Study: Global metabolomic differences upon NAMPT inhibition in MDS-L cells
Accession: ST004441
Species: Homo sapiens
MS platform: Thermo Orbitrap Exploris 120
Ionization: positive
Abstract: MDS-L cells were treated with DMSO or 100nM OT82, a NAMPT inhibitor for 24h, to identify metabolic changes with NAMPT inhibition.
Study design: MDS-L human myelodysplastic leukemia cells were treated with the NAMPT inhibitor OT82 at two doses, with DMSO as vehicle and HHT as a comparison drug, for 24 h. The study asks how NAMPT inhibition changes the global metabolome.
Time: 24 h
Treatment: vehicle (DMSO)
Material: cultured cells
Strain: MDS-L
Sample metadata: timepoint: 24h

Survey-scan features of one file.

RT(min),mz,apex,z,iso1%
2.16,510.134,5.7e4,-,-
2.16,396.332,4.1e4,-,-
2.16,175.090,3.7e4,-,-
2.17,494.254,4.2e5,1,38
2.17,119.086,3.8e5,-,-
2.17,299.149,3.1e5,-,-
2.17,135.081,2.9e5,-,-
2.17,256.582,2.1e5,2,37
2.17,165.076,2.1e5,-,-
2.17,649.274,2.0e5,2,112
2.17,277.096,2.0e5,2,32
2.17,483.249,1.7e5,1,37
2.17,573.169,1.5e5,-,-
2.17,264.588,1.5e5,2,31
2.17,495.153,1.3e5,-,-
2.17,119.087,1.3e5,-,-
2.17,244.074,1.2e5,-,-
2.17,278.093,1.1e5,-,-
2.17,919.386,1.0e5,-,-
2.17,249.206,1.0e5,-,-
2.17,149.023,9.1e4,-,-
2.17,69.045,8.7e4,-,-
2.17,236.069,7.6e4,-,-
2.17,376.084,6.7e4,-,-
2.17,527.276,5.9e4,-,-
2.17,177.127,5.3e4,-,-
2.17,147.065,4.1e4,-,-
2.17,102.092,4.1e4,-,-
2.17,484.385,4.0e4,-,-
2.17,230.248,3.8e4,-,-
2.17,616.463,3.6e4,-,-
2.17,281.295,2.7e5,1,16
2.17,271.188,2.5e5,-,-
2.17,295.191,1.7e5,-,-
2.17,254.585,1.4e5,-,-
2.17,718.505,1.3e5,1,41
2.17,177.055,7.7e4,-,-
2.17,462.249,7.3e4,-,-
2.17,242.011,7.0e4,-,-
2.17,413.197,4.8e4,-,-
2.17,171.186,4.5e4,-,-
2.17,286.310,4.1e4,-,-
2.18,297.242,9.7e4,-,-
2.18,376.357,7.5e4,-,-
2.18,340.321,4.2e5,-,-
2.18,166.097,5.6e4,-,-
2.19,155.994,8.6e4,-,-
2.19,83.208,2.6e5,-,-
2.19,134.097,1.8e5,-,-
2.19,90.008,1.7e5,-,-
2.19,163.991,1.1e5,-,-
2.19,705.589,1.0e5,-,-
2.20,699.632,4.9e5,1,46
2.20,134.095,2.0e5,-,-
2.20,209.946,1.6e5,-,-
2.20,408.293,2.8e5,-,-
2.20,754.535,2.1e5,-,-
2.20,180.990,1.3e5,-,-
2.20,98.014,1.2e5,-,-
2.20,128.904,8.9e4,-,-
2.21,81.053,1.1e5,-,-
2.21,174.128,2.0e5,-,-
2.21,99.012,1.5e5,-,-
2.21,811.603,8.6e4,-,-
2.22,332.018,1.4e5,-,-
2.22,110.519,2.0e5,-,-
2.22,90.507,1.7e5,-,-
2.22,329.161,1.3e5,-,-
2.23,90.008,2.0e5,-,-
2.23,113.017,1.1e5,-,-
2.23,785.588,8.2e4,-,-
2.23,67.042,7.9e4,-,-
2.23,183.988,1.3e5,-,-
2.23,730.538,9.2e4,-,-
2.23,718.538,6.7e4,-,-
2.23,168.919,5.3e4,-,-
2.24,426.358,3.1e5,1,37
2.24,205.017,2.7e5,-,-
2.24,328.357,1.7e5,-,-
2.24,399.764,1.3e5,-,-
2.24,158.096,1.0e5,-,-
2.24,207.017,9.8e4,-,-
2.24,84.081,9.7e4,-,-
2.24,119.086,9.6e4,-,-
2.24,100.510,8.6e4,-,-
2.24,141.983,7.8e4,-,-
2.24,155.992,7.5e4,-,-
2.24,343.212,6.8e4,-,-
2.24,500.379,6.4e4,-,-
2.24,753.562,4.5e4,-,-
2.24,223.169,4.3e4,-,-
2.24,109.023,4.3e5,-,-
2.24,79.029,1.2e5,-,-
2.24,138.995,1.0e5,-,-
2.24,746.606,6.9e4,-,-
2.24,415.303,6.7e4,-,-
2.24,756.553,5.2e4,-,-
2.25,302.233,4.3e5,1,18
2.25,337.105,2.2e5,-,-
2.25,440.869,1.2e5,-,-
2.25,109.524,5.9e4,-,-
2.25,89.008,5.5e4,-,-
2.25,66.034,4.6e4,-,-
2.25,110.071,2.0e5,-,-
2.25,330.264,1.9e5,-,-
2.25,285.206,1.4e5,-,-
2.25,323.162,1.2e5,-,-
2.25,781.556,7.4e4,-,-
2.25,74.060,6.1e4,-,-
2.25,769.557,5.7e4,-,-
2.25,332.419,5.5e4,-,-
2.25,288.254,5.0e4,-,-
2.25,230.211,4.5e4,-,-
2.25,822.524,4.1e4,-,-
2.25,115.050,4.0e4,-,-
2.25,132.035,3.1e4,-,-
2.25,461.273,4.2e5,-,-
2.25,111.522,1.5e5,-,-
2.25,346.347,1.4e5,1,29
2.25,90.008,1.1e5,-,-
2.25,337.235,6.1e4,-,-
2.25,373.256,5.9e4,-,-
2.25,139.963,5.6e4,-,-
2.25,167.999,4.8e4,-,-
2.25,181.988,4.5e4,-,-
2.25,249.183,4.4e4,-,-
2.25,115.964,3.6e4,-,-
2.26,358.347,1.8e5,1,28
2.26,155.994,6.6e4,-,-
2.26,129.128,4.8e4,-,-
2.26,140.068,4.6e4,-,-
2.26,111.969,3.3e4,-,-
2.26,128.118,4.4e5,-,-
2.26,87.092,4.2e5,-,-
2.26,414.241,4.0e5,1,23
2.26,391.165,3.7e5,1,18
2.26,126.103,3.0e5,-,-
2.26,111.092,2.5e5,-,-
2.26,163.098,1.9e5,-,-
2.26,101.071,1.8e5,-,-
2.26,98.071,1.6e5,-,-
2.26,153.113,1.3e5,-,-
2.26,112.087,1.3e5,-,-
2.26,122.071,1.2e5,-,-
2.26,138.103,1.0e5,-,-
2.26,101.035,8.4e4,-,-
2.26,135.080,7.3e4,-,-
2.26,112.528,7.0e4,-,-
2.26,140.118,5.7e4,-,-
2.26,70.065,5.7e4,-,-
2.26,119.086,5.7e4,-,-
2.26,169.145,4.9e4,-,-
2.26,72.081,4.8e4,-,-
2.26,807.573,4.4e4,-,-
2.26,361.233,4.1e4,-,-
2.26,129.536,3.1e4,-,-
2.27,427.141,2.1e5,1,29
2.27,450.217,1.9e5,-,-
2.27,386.209,1.8e5,1,21
2.27,369.182,1.7e5,1,20
2.27,193.122,1.2e5,-,-
2.27,422.186,9.3e4,-,-
2.27,199.169,8.9e4,-,-
2.27,755.540,8.6e4,-,-
2.27,405.159,8.5e4,-,-
2.27,452.214,8.1e4,-,-
2.27,527.194,7.8e4,-,-
2.27,550.270,7.5e4,-,-
2.27,149.060,7.3e4,-,-
2.27,446.254,5.9e4,-,-
2.27,125.071,5.8e4,-,-
2.27,376.357,5.5e4,-,-
2.27,726.561,5.2e4,-,-
2.27,522.238,4.6e4,-,-
2.27,769.593,4.0e4,-,-
2.27,281.247,3.9e4,-,-
2.27,488.301,3.4e4,-,-
2.27,111.117,3.3e4,-,-
2.27,716.559,3.2e4,-,-
2.27,116.071,3.1e4,-,-
2.27,277.177,3.0e4,-,-
2.27,132.102,3.0e4,-,-
2.27,209.154,1.5e5,-,-
2.27,182.009,1.0e5,-,-
2.27,804.552,5.4e4,1,51
2.27,473.345,3.7e4,-,-
2.27,165.991,2.9e4,-,-
2.28,474.285,8.6e4,1,43
2.28,705.591,3.7e4,-,-
2.28,830.568,3.3e4,-,-
2.28,512.416,3.2e4,-,-
2.28,323.123,3.1e4,-,-
2.28,137.987,3.0e4,-,-
2.28,685.436,1.2e5,-,-
2.28,479.241,1.1e5,-,-
2.28,502.316,7.5e4,1,42
2.28,155.129,5.0e4,-,-
2.29,199.180,4.3e4,-,-
2.29,547.162,3.9e4,-,-
2.29,570.238,3.8e4,-,-
